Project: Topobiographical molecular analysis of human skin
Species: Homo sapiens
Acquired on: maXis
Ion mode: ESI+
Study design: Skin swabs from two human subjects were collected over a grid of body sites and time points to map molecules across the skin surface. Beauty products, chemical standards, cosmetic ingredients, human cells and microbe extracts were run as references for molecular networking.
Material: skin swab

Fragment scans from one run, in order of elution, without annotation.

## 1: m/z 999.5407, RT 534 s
strong (>30%): 337.1039
medium (5-30%): 309.2817 338.1088 685.4313 686.4379
weak (<5%): 121.1084 150.1282 189.1321 233.0751 257.0994 261.1221 287.0045 292.2047 293.2388 297.1740 311.3008 315.2419 316.1251 339.1884 367.1427 439.3399 491.2895 496.2748 662.4880 663.4384 664.4551 720.5284 727.4828 759.5637 767.9372 801.5806 814.6588 932.6503 994.7944 996.8206 999.5467

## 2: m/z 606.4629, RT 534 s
strong (>30%): 365.1340 606.4690
medium (5-30%): 173.1556 231.1979 233.1706 261.1068 262.1140 267.1542 298.7353 366.1367 597.9557 598.4582 598.9561 603.4176
weak (<5%): 143.0898 203.1578 241.1931 243.1742 249.1382 263.1274 265.1035 265.1390 269.7182 291.1046 291.1487 328.2723 330.2565 337.0996 367.1365 429.3699 599.4587 600.4300 600.9321 601.4203 603.4485 603.7880

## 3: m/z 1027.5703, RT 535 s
strong (>30%): 365.1345 366.1369
medium (5-30%): 367.1385 685.4331 686.4392
weak (<5%): 309.2801 317.1722 368.1401 439.2025 496.2582 552.3328 663.4420 663.4657 664.4528 665.4599 687.4442 1025.7188

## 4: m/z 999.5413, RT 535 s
strong (>30%): 337.1039
medium (5-30%): 338.1070 685.4351 686.4362
weak (<5%): 337.8436 339.1015 495.2589 661.4482 664.4519 687.4377 835.5947 996.7806 997.7157 999.5373

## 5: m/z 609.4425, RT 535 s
strong (>30%): 597.9598 598.4547 606.4667 606.9699 607.4721 609.4461
medium (5-30%): 115.1109 117.0902 173.1539 193.1515 212.1764 231.1959 264.2703 267.1565 268.1637 273.1969 277.2148 289.2411 292.1945 296.2390 301.2181 311.1860 327.1899 349.2521 365.1355 385.8198 496.4235 570.2746 577.4791 598.9528 599.4608 600.4329 600.9189 601.4257 606.5544 607.2910

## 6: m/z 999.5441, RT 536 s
strong (>30%): 337.1039
medium (5-30%): 338.1068 339.1076 685.4326 686.4332
weak (<5%): 664.4594 687.4389 995.6793

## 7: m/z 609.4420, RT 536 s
strong (>30%): 597.9564 598.4551 606.4663 606.9681 607.4684 609.4417
medium (5-30%): 98.1047 115.1103 117.0894 133.0803 173.1511 214.1498 231.1857 233.1765 241.1905 243.1757 267.1561 269.7252 277.2169 285.2149 298.3055 311.1809 365.1418 367.3287 386.7999 405.3108 511.8766 543.3886 595.9860 598.9611 599.4483 600.4370 607.3945 607.5350 607.9215

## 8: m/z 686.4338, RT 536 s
strong (>30%): 686.4401
medium (5-30%): 115.1104 127.0741 137.0963 149.0968 157.1084 171.0742 199.1309 209.1634 243.1769 272.1917 281.1900 293.1762 295.2640 296.1632 303.2395 306.7358 321.2539 322.2515 325.2780 327.0625 344.2387 374.2925 385.1477 439.1974 440.2134 441.1985 496.2648 503.4059 572.3454 618.4377 653.4957 665.4580 666.4617 679.8026 682.5267

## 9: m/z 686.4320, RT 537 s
strong (>30%): 686.4392
medium (5-30%): 135.1155 143.0847 193.1115 195.1253 226.1787 227.1515 233.0776 240.0925 261.0999 267.1573 273.2029 289.0081 290.1990 293.1871 330.0896 331.2336 353.7541 359.3288 365.1267 383.1350 384.1355 402.2275 417.8106 427.3371 441.2052 471.8786 497.2644 517.3776 552.3372 645.1668 651.4826 665.4554 666.4640 682.9526 683.9869

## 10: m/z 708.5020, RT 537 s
strong (>30%): 365.1341
medium (5-30%): 366.1367 367.1405 383.1381 439.2019 495.2632 663.4562 664.4573 708.5020
weak (<5%): 129.0540 147.1158 162.0989 194.0520 233.0786 251.0465 261.1126 262.1098 307.1102 309.2769 327.0768 328.0782 363.1696 384.1429 440.2040 496.2667 607.3895

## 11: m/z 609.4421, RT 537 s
strong (>30%): 597.9447 606.4692 606.9667 607.9343 609.4489
medium (5-30%): 116.0797 117.0886 135.0023 173.1553 175.1285 213.1469 231.1944 233.1719 257.2391 265.1346 267.1567 269.7195 272.1917 279.2032 290.2363 295.2192 298.7348 336.7548 365.1332 395.3076 412.3666 577.4873 598.4585 598.9552 600.4343 607.4672

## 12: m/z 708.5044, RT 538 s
strong (>30%): 365.1349
medium (5-30%): 307.1100 327.0768 366.1375 383.1398 384.1444 439.2018 440.2052 495.2652 663.4537 664.4571 708.5090
weak (<5%): 95.0375 125.1008 147.1166 223.1394 243.1151 251.0474 269.1370 270.2504 311.2907 328.0871 337.1135 349.9543 365.1831 367.1370 367.1842 441.2100 496.2676 607.3954 608.3981 629.4731 665.4557 705.5046 706.1642 706.6263

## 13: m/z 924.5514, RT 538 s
strong (>30%): 261.1089 685.4323
medium (5-30%): 262.1116 263.1131 267.1523 309.2770 686.4341 921.6678 921.9962
weak (<5%): 99.0443 115.1150 117.0901 118.0948 123.1141 127.0698 199.1003 233.0748 244.1578 268.1659 269.7168 299.9305 327.7679 433.9305 454.9443 477.3408 503.1031 505.3930 587.4053 611.4227 615.4168 621.6859 645.3443 663.4540 687.4482 688.4459 922.7306

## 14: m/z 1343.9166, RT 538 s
strong (>30%): 551.3250 607.3882 663.4543 664.4548 680.4793 685.4321
medium (5-30%): 359.2124 439.1985 495.2619 496.2661 552.3300 553.3375 608.3924 609.3953 665.4579 679.4709 681.4846 682.4855 686.4416 687.4503 1325.9167 1326.9080 1327.8682
weak (<5%): 155.0866 297.2799 311.2935 324.3037 395.3831 413.3830 610.3939 661.5614 677.5318 683.4644 687.4894 694.5469 855.6261

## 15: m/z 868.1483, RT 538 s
strong (>30%): 173.1533 868.1586
medium (5-30%): 115.1147 116.1133 117.0906 160.1401 174.1592 175.1276 178.1197 199.0890 201.0998 233.1774 234.1597 245.1529 255.2295 259.0858 278.1480 284.1719 307.2517 308.2841 325.2730 337.1027 365.1327 415.3236 428.2463 481.3846 523.3960 524.3484 589.3798 663.4729 685.4346 686.4241 690.6246 864.6410 865.5729 865.9740

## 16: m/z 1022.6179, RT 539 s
strong (>30%): 365.1349 495.2650
medium (5-30%): 366.1391 439.2016 496.2688 551.3314 663.4528 664.4572 685.4373
weak (<5%): 163.0726 327.0742 343.1525 383.1389 497.2645 552.3328 665.4562 686.4360

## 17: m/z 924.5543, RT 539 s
strong (>30%): 261.1078
medium (5-30%): 262.1113 265.1365 267.1572 309.2762 685.4355 686.4374 687.4451 922.0081 922.7476
weak (<5%): 113.0573 127.0765 129.9909 173.1599 175.1272 239.1266 259.0910 259.9442 261.0288 263.1320 266.1371 269.7235 321.9323 340.9127 414.8215 429.9433 495.2761 497.2563 545.9274 640.5504 663.4600 789.9731 827.7679 854.6350 923.0110 924.5555

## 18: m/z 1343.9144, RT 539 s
strong (>30%): 495.2635 551.3241 552.3273 607.3897 608.3942 663.4525 664.4565 680.4750 685.4346 686.4393
medium (5-30%): 211.1494 309.2761 439.2054 496.2724 553.3320 609.3971 665.4601 666.4465 677.5014 679.4916 681.4836 682.4715 684.4797 687.4442 1325.9061 1326.9144 1343.9281
weak (<5%): 201.1338 279.1671 281.1371 338.1021 370.0434 402.7068 461.0288 480.8223 1327.9309

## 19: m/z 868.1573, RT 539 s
strong (>30%): 173.1519 255.2314 868.1551
medium (5-30%): 115.1100 117.0910 157.1210 174.1546 175.1357 221.1320 231.1962 233.1114 233.1721 256.2362 258.2034 260.2392 261.1048 269.1828 293.1671 311.2199 325.2731 337.1007 341.2615 348.1863 349.2668 351.1717 523.3292 554.4333 567.6376 571.3953 678.4098 685.4391 766.3178 823.5601 859.1478 865.6498 865.6923

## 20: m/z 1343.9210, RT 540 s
strong (>30%): 551.3268 607.3894 608.3925 663.4540 664.4595 680.4754 685.4377 686.4401
medium (5-30%): 251.0437 495.2646 496.2699 498.2861 552.3325 553.3486 609.3990 665.4551 679.5142 681.4755 682.4888 683.4887 1325.8728 1327.9330 1343.9121
weak (<5%): 191.0813 417.2819 439.1987 534.4133 550.6253 639.0526 646.4772 666.4731 675.4415 687.4552 1025.6439 1046.7568 1341.0333

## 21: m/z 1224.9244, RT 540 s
strong (>30%): 309.2764 310.2834 1224.9309
medium (5-30%): 249.1070 305.1713 306.1833 335.2857 559.3965 561.4177 563.4306 564.4254 617.5003 686.4329
weak (<5%): 93.0652 109.1057 118.0755 177.1052 309.0950 319.1904 323.2830 337.1039 353.3028 366.1342 367.2039 409.3333 449.3058 551.3364 562.4139 566.4406 606.4441 623.4977 633.4532 649.5189 663.4662 763.5200 930.6423

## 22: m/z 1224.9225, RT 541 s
strong (>30%): 309.2770 1224.9277
medium (5-30%): 149.1334 151.1187 217.0811 310.2816 335.2999 366.1299 559.3881 561.4146 564.4199 1222.8180
weak (<5%): 95.0840 106.0762 111.1146 121.0952 161.1209 203.0500 215.0880 266.2551 295.2610 305.1559 307.2534 311.2822 323.2866 331.1132 353.2971 361.1898 476.3859 559.5760 562.4164 562.4721 563.4191 624.3759 704.4802 1196.7069

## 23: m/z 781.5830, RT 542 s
strong (>30%): 115.1096 173.1532 365.1331 781.5938
medium (5-30%): 104.0750 117.0888 133.1012 231.1947 233.1735 255.2271 269.7172 283.1768 289.2397 292.2096 309.2764 337.0981 353.2351 366.1363 429.2854 540.4118 772.0823 773.0895 778.5913 778.6946 779.5502 779.9147

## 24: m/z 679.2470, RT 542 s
strong (>30%): 337.1030 365.1339 366.1371 383.1402 439.2012 663.4513 664.4541
medium (5-30%): 251.0427 283.2611 307.1068 327.0753 328.0803 338.1042 367.1383 384.1414 440.2047 495.2641 496.2613 607.3892 665.4587
weak (<5%): 147.1169 173.1544 261.1111 268.2079 300.1487 308.1174 339.1085 385.1382 441.2063 551.3216 608.3886 676.6133 677.6143

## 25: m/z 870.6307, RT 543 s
strong (>30%): 255.2303 867.6541 868.1568 868.6603 870.6330
medium (5-30%): 115.1096 117.0910 173.1525 175.1363 183.1051 183.1320 185.1297 189.1535 205.1287 256.2372 277.9388 279.2329 283.0064 291.2227 335.2205 337.1024 356.7743 365.1371 421.3412 427.2506 487.3215 491.3588 503.3745 597.9578 633.4406 686.4308 694.5616 785.5776 833.4733 866.7240 867.9338

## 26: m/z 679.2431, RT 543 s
strong (>30%): 337.1032 365.1342 383.1404 663.4523
medium (5-30%): 283.2606 307.1065 327.0772 328.0754 338.1060 366.1366 367.1403 384.1434 439.2023 440.2041 495.2658 664.4559 665.4582 676.6051
weak (<5%): 147.1129 159.1210 231.1988 251.0476 261.1105 284.2614 339.1054 385.1358 437.3291 496.2643 562.9011 607.3867 608.3986 664.3925 675.4426 675.5336 677.4866 677.6055

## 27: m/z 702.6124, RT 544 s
strong (>30%): 309.2771 365.1331 702.6187
medium (5-30%): 105.0343 133.0942 149.0581 149.1393 155.0643 163.0745 164.0833 185.1340 225.7815 261.7054 265.2147 267.1494 271.2646 283.2611 286.1764 298.2818 298.7421 302.7138 307.2574 310.2792 337.1039 343.1506 343.2181 379.3216 407.3601 431.2766 503.3946 600.5189 665.5190 667.4965 699.4816 699.5344 700.4631

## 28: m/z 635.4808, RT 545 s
strong (>30%): 635.4901
medium (5-30%): 115.1114 117.0886 173.1537 189.1125 199.1398 226.0717 233.1754 241.2065 269.2059 269.7151 283.2634 284.2666 291.1150 322.2130 325.1902 336.7630 337.1092 365.1407 366.1515 400.2970 487.3361 592.4592 617.4570 619.7946 626.9735 627.9619 629.9410 632.1081 632.5809 633.4183 633.4532 633.4942 633.5889

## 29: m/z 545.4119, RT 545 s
strong (>30%): 337.1028 545.4156
medium (5-30%): 95.0492 123.1187 151.0700 164.0797 195.1425 217.1897 222.1608 233.0738 249.1425 261.1094 261.1447 262.1062 301.2735 309.2522 321.2680 329.8449 361.1939 365.1437 388.0648 399.2714 433.3266 483.3896 501.4241 542.4141 543.3785
weak (<5%): 221.1528

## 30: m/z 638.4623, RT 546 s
strong (>30%): 635.4898 635.9891 636.4937 638.4671
medium (5-30%): 115.1105 117.0907 173.1509 211.0958 231.1955 233.1744 272.1953 289.2345 325.1981 365.1347 385.2582 543.3978 617.4118 626.9712 627.4766 627.9830 628.4763 635.8505 636.5623
weak (<5%): 345.2144 347.2232 385.2153 386.2931 444.3387 447.3612

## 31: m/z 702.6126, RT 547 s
strong (>30%): 309.1545 364.9874
medium (5-30%): 99.0011 104.9896 133.0484 161.0672 163.0066 164.0144 171.0274 204.0697 213.0253 233.1403 243.0002 250.0629 258.9959 274.0550 309.0035 310.1575 311.1626 337.9652 343.0199 344.0229 360.0413 361.0923 363.0435 370.9640 481.6824 503.1930 669.2050 685.3248 699.1772 699.2462 699.7545 700.2519 700.3449
weak (<5%): 250.8058

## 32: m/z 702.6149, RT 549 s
strong (>30%): 309.0289 364.8403
medium (5-30%): 104.9464 162.9419 163.9476 232.9836 256.9913 260.9005 310.0303 311.0442 336.8260 342.3242 359.8883 365.8508 502.9918 699.9528 701.0577
weak (<5%): 111.0357 128.9662 141.0020 146.9947 150.8556 174.0219 230.8661 283.0349 290.0000 299.0000 304.9642 342.8743 365.0187 380.9886 381.0313 392.9038 698.4910 699.2814 700.6304

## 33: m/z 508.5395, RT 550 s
strong (>30%): 107.8795 116.0114 132.8772 149.0086 184.9662 208.9465 214.0418 215.7665 247.9415 256.0515 257.0576 264.9651 266.9479 272.8161 284.0607 286.0739 310.9205 336.8345 364.8370 366.9651 395.8003 436.7156 453.8924 461.0248 464.9993 493.0016 494.9825 505.9692 507.0056

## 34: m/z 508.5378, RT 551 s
strong (>30%): 99.9937 114.0019 114.9843 121.0090 142.9714 160.9994 176.9920 178.9687 193.0425 224.9263 238.9593 256.0553 257.0622 260.9254 266.9407 269.0321 316.0267 335.7784 340.0893 365.8552 464.9785 468.9625 487.8968 493.0022 505.9757 506.9956
medium (5-30%): 102.0060 284.0677 336.8296 506.9082

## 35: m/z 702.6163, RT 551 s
strong (>30%): 162.9432 309.0302 364.8414
medium (5-30%): 104.9478 109.0127 121.0033 232.9976 310.0295 311.0391 342.8783 502.9878 615.8594 698.9046 700.9406
weak (<5%): 92.9943 104.9889 111.0275 152.9648 161.0095 164.9623 173.0114 231.0145 242.9773 247.0010 263.0451 289.0064 320.8355 327.9872 328.0160 343.8801 406.9532 414.4807 416.9037 699.2617 699.9683 700.6235

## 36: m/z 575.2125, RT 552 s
strong (>30%): 260.9007 336.8326 337.8350 364.8391
medium (5-30%): 96.0119 124.9916 148.8998 150.9951 156.9576 183.0634 184.9964 202.9749 203.9869 208.9470 232.8910 236.9697 261.8977 262.9075 275.9408 277.6998 279.0062 280.9748 289.0064 292.9388 301.8941 307.9218 311.0334 336.9702 338.8370 364.0253 364.6740 365.8432 366.8515 380.0628 456.0002 534.9350

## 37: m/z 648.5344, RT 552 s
strong (>30%): 336.8323
medium (5-30%): 194.9441 232.9859 323.0357 324.0386 334.9099 337.8362 364.8407 365.8379 370.9385 478.9785 631.0149 632.0332 644.9481 645.9554 646.9518
weak (<5%): 114.8821 122.0123 138.9965 140.9986 142.0023 149.0089 174.9942 211.9916 214.9708 216.9041 218.9136 232.9001 276.9420 302.9863 315.0524 344.9664 360.9467 563.0013 606.9188 631.9951

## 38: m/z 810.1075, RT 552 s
strong (>30%): 283.0366 808.0394
medium (5-30%): 115.0192 116.9944 131.9742 132.9577 132.9806 148.9410 173.0138 174.9883 184.9856 208.9470 231.0118 232.9845 262.0147 266.9467 290.0175 301.9839 314.9501 336.8315 364.8414 365.8412 368.8949 372.9981 380.8303 411.0004 449.2901 469.9615 738.9560 772.7529 800.9091 805.4825 805.9650 806.0707 806.9133 807.8898

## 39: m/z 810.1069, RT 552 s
strong (>30%): 116.9950 283.0330 808.0295
medium (5-30%): 145.0066 173.0083 174.0116 191.0100 202.9748 216.9098 227.0264 233.0244 276.0034 282.8834 284.0352 285.0367 295.0309 312.0224 327.0214 336.8368 364.8374 384.9795 464.9855 537.0619 551.0407 571.9629 658.9579 745.0079 789.7556 792.0583 801.4600 806.0209 806.9266 807.0735 807.9089 808.2935

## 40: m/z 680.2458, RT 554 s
strong (>30%): 336.8329 364.8413
medium (5-30%): 283.0344 337.8323 365.8439
weak (<5%): 284.0411 366.8485 676.0599 676.9777
